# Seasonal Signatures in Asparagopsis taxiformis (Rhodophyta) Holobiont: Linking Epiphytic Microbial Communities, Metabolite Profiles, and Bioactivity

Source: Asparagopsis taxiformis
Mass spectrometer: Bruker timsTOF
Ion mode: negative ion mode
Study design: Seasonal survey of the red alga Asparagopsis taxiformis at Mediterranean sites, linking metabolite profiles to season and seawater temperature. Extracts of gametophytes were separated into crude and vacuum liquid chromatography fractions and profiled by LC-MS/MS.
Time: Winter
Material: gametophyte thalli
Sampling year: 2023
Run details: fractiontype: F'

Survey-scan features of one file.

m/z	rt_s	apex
342.831	434	1.9e3
416.663	434	1.4e3
418.662	436	3.6e3
450.751	436	3.1e3
448.752	436	2.9e3
818.424	436	2.7e3
340.832	436	2.7e3
816.426	436	2.4e3
820.422	436	2.4e3
510.656	436	2.3e3
656.575	436	2.2e3
284.741	436	1.8e3
356.827	436	1.7e3
338.834	436	1.6e3
654.576	436	1.6e3
354.830	437	3.7e3
286.740	437	3.2e3
704.664	437	3.1e3
440.861	437	1.3e3
368.726	437	1.2e3
491.267	439	2.2e3
287.223	439	1.2e3
778.579	441	4.8e3
782.574	441	4.2e3
608.644	441	3.2e3
602.650	441	2.7e3
686.571	441	2.0e3
353.234	442	2.5e3
653.303	446	3.4e3
441.302	447	1.4e3
1040.189	448	2.3e3
380.881	450	5.2e3
384.877	450	4.9e3
562.741	450	2.0e3
464.667	450	1.5e3
337.239	450	1.4e3
310.878	450	1.3e3
301.230	452	3.4e3
794.457	452	2.0e3
213.186	453	4.8e3
632.607	453	1.9e3
634.604	453	1.8e3
538.665	453	1.7e3
166.958	453	1.6e3
246.899	454	1.5e3
494.674	455	1.4e3
498.742	458	2.3e3
366.167	459	1.5e3
628.855	460	2.7e3
636.848	460	2.5e3
244.907	460	1.4e3
496.690	461	3.1e3
564.600	461	3.1e3
498.687	461	2.6e3
335.224	461	2.5e3
494.692	461	2.5e3
658.541	461	1.8e3
297.244	463	2.1e3
251.202	464	4.2e3
321.211	464	2.8e3
138.941	466	3.0e3
140.938	466	2.7e3
299.203	467	4.1e3
363.183	468	2.4e3
350.871	468	1.3e3
263.166	470	3.3e3
246.899	470	1.3e3
134.973	470	1.2e3
323.202	471	3.1e3
632.606	471	1.4e3
274.993	472	5.4e3
600.756	472	2.8e3
276.991	473	4.9e3
424.889	473	2.5e3
363.182	476	1.9e3
672.592	476	1.8e3
670.595	476	1.7e3
172.911	477	1.9e3
512.758	478	2.3e3
610.600	478	2.1e3
572.602	479	3.4e3
578.597	479	3.2e3
612.598	479	2.3e3
764.427	479	2.1e3
416.762	481	2.8e3
414.764	481	2.7e3
766.426	481	2.2e3
624.616	483	5.5e3
626.614	483	5.2e3
284.742	483	5.2e3
288.738	483	4.5e3
674.490	483	4.1e3
716.442	483	3.9e3
117.929	483	3.6e3
722.436	483	3.5e3
690.499	483	2.4e3
544.689	483	1.7e3
738.567	483	1.7e3
250.754	483	1.7e3
740.566	483	1.6e3
736.568	483	1.4e3
696.519	485	4.4e3
644.625	485	3.8e3
277.008	485	3.2e3
698.518	485	3.0e3
622.618	485	3.0e3
279.007	485	2.9e3
701.595	485	2.9e3
642.626	485	2.9e3
628.612	485	2.7e3
700.516	485	2.0e3
134.973	485	1.9e3
706.539	485	1.9e3
533.353	485	1.9e3
138.941	485	1.6e3
812.740	486	5.5e3
487.192	486	3.6e3
792.731	486	3.5e3
794.730	486	3.4e3
489.273	486	2.6e3
640.629	486	2.2e3
405.287	486	1.8e3
617.484	486	1.7e3
126.922	488	1.9e3
687.577	488	1.6e3
312.291	488	1.1e3
354.902	489	5.0e3
343.171	489	2.9e3
352.903	489	2.4e3
718.561	489	2.2e3
332.742	489	1.5e3
363.255	490	2.5e3
666.062	492	3.4e3
269.286	492	2.5e3
330.744	493	1.7e3
636.968	497	4.5e3
138.941	497	3.3e3
140.938	497	2.6e3
644.661	497	2.1e3
738.566	497	1.6e3
634.970	498	4.4e3
221.155	498	1.7e3
228.814	498	1.2e3
640.631	501	2.6e3
638.632	501	2.5e3
114.934	501	1.3e3
230.812	501	1.1e3
356.918	502	1.5e3
443.142	503	2.4e3
172.911	508	2.6e3
138.875	514	2.0e3
343.268	516	1.8e3
455.267	517	5.2e3
391.286	517	3.2e3
433.333	517	1.7e3
231.176	518	1.8e3
121.030	519	1.3e3
429.248	520	3.8e3
369.281	521	1.7e3
439.307	522	2.0e3
397.276	523	3.4e3
715.418	523	2.5e3
365.219	524	1.4e3
430.250	524	1.4e3
327.180	525	1.3e3
334.312	527	4.9e3
547.110	528	1.7e3
380.890	528	1.5e3
341.270	529	3.2e3
236.106	529	1.5e3
428.339	531	4.7e3
414.323	531	1.6e3
351.310	531	1.5e3
158.846	532	1.7e3
727.196	533	3.9e3
162.842	533	1.5e3
711.199	534	4.0e3
467.232	534	3.8e3
701.170	534	3.5e3
427.058	534	3.2e3
460.672	534	1.5e3
711.422	534	1.2e3
703.166	536	1.9e3
665.193	536	1.4e3
571.152	537	2.5e3
240.752	537	1.7e3
786.504	538	2.0e3
238.754	538	1.9e3
377.249	538	1.9e3
683.392	538	1.6e3
788.500	538	1.6e3
411.258	538	1.3e3
561.439	539	3.9e3
729.627	539	3.6e3
337.237	539	3.4e3
663.507	539	2.4e3
367.163	539	1.5e3
221.068	539	1.3e3
285.263	539	1.3e3
691.288	541	5.0e3
419.317	541	2.7e3
741.212	542	3.6e3
461.364	542	2.7e3
284.260	543	5.5e3
579.142	543	1.7e3
672.294	545	3.6e3
589.171	545	3.0e3
715.185	545	3.0e3
585.166	545	2.0e3
283.265	545	1.8e3
425.185	545	1.4e3
591.169	545	1.4e3
676.272	546	5.0e3
449.124	546	2.1e3
411.170	546	1.7e3
658.279	548	4.4e3
303.233	548	3.5e3
381.338	548	3.1e3
301.218	548	1.7e3
144.965	548	1.5e3
465.225	549	1.8e3
516.289	551	4.5e3
753.245	551	4.5e3
729.201	551	1.8e3
639.142	551	1.7e3
446.242	552	5.1e3
487.193	552	4.2e3
140.938	552	3.8e3
666.304	552	3.3e3
476.277	552	2.3e3
409.406	552	2.2e3
637.147	552	1.9e3
668.319	552	1.6e3
755.229	552	1.6e3
651.163	552	1.4e3
138.940	554	3.9e3
619.199	554	3.2e3
545.181	554	2.6e3
496.282	554	2.1e3
543.166	554	1.8e3
509.204	556	4.8e3
640.304	556	3.3e3
475.184	556	2.5e3
463.139	556	2.2e3
456.272	556	1.4e3
164.920	556	1.1e3
415.308	559	2.6e3
556.304	559	1.4e3
767.261	561	1.6e3
433.173	562	2.6e3
447.349	562	2.4e3
417.160	562	1.3e3
242.831	562	1.2e3
410.267	564	2.3e3
815.590	564	1.7e3
593.156	564	1.4e3
631.218	565	3.4e3
633.215	565	2.0e3
557.182	565	1.7e3
488.194	567	1.5e3
864.577	567	1.3e3
489.191	568	5.3e3
523.220	568	5.2e3
559.196	568	4.6e3
447.239	568	2.1e3
118.918	568	1.9e3
599.545	568	1.9e3
561.194	568	1.8e3
172.958	568	1.6e3
447.189	570	3.0e3
154.948	570	1.6e3
282.281	573	2.6e3
130.944	573	1.6e3
503.374	574	3.0e3
517.391	574	2.9e3
547.292	574	2.5e3
471.273	574	1.7e3
297.280	576	2.9e3
323.259	576	2.1e3
156.997	576	1.6e3
488.258	576	1.5e3
435.297	576	1.5e3
638.273	576	1.4e3
505.391	578	3.0e3
645.234	578	1.5e3
443.194	579	5.2e3
411.257	579	2.4e3
503.214	579	1.8e3
575.210	579	1.7e3
421.282	579	1.5e3
720.295	581	3.9e3
573.213	581	3.4e3
537.236	581	3.1e3
328.286	581	2.4e3
507.371	581	2.0e3
625.560	583	1.9e3
549.308	584	2.0e3
987.075	584	1.5e3
850.508	586	1.4e3
478.354	588	3.6e3
156.997	589	1.7e3
291.161	591	3.0e3
695.475	591	1.9e3
685.445	591	1.7e3
138.940	592	1.2e3
488.258	594	3.4e3
457.209	594	2.9e3
305.004	594	2.4e3
587.231	594	2.2e3
345.016	594	1.9e3
556.303	596	5.5e3
680.319	596	4.4e3
405.037	596	4.0e3
332.297	596	3.9e3
666.304	596	3.7e3
536.295	596	2.5e3
448.244	596	1.7e3
507.370	599	4.0e3
563.249	599	1.4e3
465.308	601	2.3e3
361.254	602	3.8e3
134.895	602	3.6e3
140.938	602	1.7e3
435.298	602	1.5e3
479.375	606	3.6e3
239.061	606	1.7e3
626.273	608	2.5e3
731.438	609	1.3e3
505.390	611	4.5e3
503.375	611	3.6e3
580.496	611	3.3e3
381.374	611	3.1e3
489.360	611	3.1e3
570.467	611	2.1e3
594.511	613	2.0e3
441.263	614	5.0e3
328.286	614	3.3e3
734.311	614	2.2e3
673.297	614	1.9e3
136.892	614	1.3e3
182.989	620	4.2e3
392.315	620	3.7e3
365.266	620	3.5e3
561.441	620	2.7e3
477.359	621	1.7e3
294.180	621	1.3e3
491.375	621	1.3e3
605.445	623	2.3e3
325.312	623	2.0e3
680.317	623	1.2e3
478.356	625	2.8e3
365.343	625	1.7e3
839.588	626	3.3e3
815.545	626	1.9e3
511.261	626	1.1e3
681.413	628	4.6e3
825.572	628	3.9e3
323.296	628	2.9e3
476.276	628	2.5e3
597.489	628	1.7e3
832.325	630	4.9e3
818.309	630	4.3e3
393.374	630	3.4e3
729.433	630	3.2e3
678.278	630	2.6e3
100.934	630	2.3e3
677.282	630	2.2e3
496.282	630	1.7e3
637.506	630	1.5e3
651.521	632	4.2e3
699.419	632	2.9e3
720.321	632	2.9e3
297.244	632	2.5e3
665.491	632	1.8e3
779.571	632	1.3e3
411.170	634	1.8e3
421.149	634	1.8e3
469.289	635	1.4e3
713.404	637	2.5e3
614.359	637	2.4e3
615.363	637	2.0e3
536.384	637	1.8e3
487.269	637	1.6e3
732.441	637	1.2e3
328.287	639	3.2e3
834.679	639	1.2e3
734.311	641	2.8e3
813.528	641	2.6e3
631.290	641	2.4e3
601.356	641	1.5e3
174.841	643	4.7e3
736.291	643	3.9e3
409.312	643	3.0e3
282.281	643	3.0e3
344.282	643	2.9e3
633.288	643	2.5e3
144.965	643	2.2e3
339.328	643	2.1e3
691.288	643	1.4e3
680.481	643	1.3e3
